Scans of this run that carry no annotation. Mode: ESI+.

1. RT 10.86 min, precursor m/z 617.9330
133.084:620 144.076:388 166.087:337 177.112:727 188.100:173 199.126:176 210.114:182 221.133:236 287.147:162 333.195:176 377.221:333 421.238:269 485.344:183 569.310:174 611.329:242 615.445:999

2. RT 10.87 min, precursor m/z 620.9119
133.083:76 144.077:76 166.088:42 177.112:78 333.190:49 377.222:47 419.219:45 620.911:999

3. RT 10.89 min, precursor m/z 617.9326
117.090:382 124.075:445 133.085:999 144.070:651 166.090:448 177.112:402 188.105:425 221.137:727 615.437:707

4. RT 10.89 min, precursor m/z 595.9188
133.085:999 144.076:777 166.089:965 177.111:646 188.102:380 199.124:646 221.139:501 331.177:363 333.187:518 377.204:797 421.246:538

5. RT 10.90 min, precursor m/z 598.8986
133.081:94 144.075:120 165.052:53 177.113:55 598.898:999

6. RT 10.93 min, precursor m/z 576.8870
177.110:160 333.189:74 377.215:149 569.310:88 576.883:999

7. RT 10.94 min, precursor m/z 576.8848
144.073:121 177.107:190 576.883:999

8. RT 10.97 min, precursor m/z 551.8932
133.083:999 144.075:726 177.111:726 188.097:360 377.211:456 419.229:270 421.237:320

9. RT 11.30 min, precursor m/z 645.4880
645.491:999

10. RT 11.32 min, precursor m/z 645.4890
645.488:999

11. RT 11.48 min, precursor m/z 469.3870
270.241:43 469.387:999

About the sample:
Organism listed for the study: Homo sapiens
Mass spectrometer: maXis
This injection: health: no asthma; material: child mattress dust
Study: Mattress Dust
Keywords: asthma
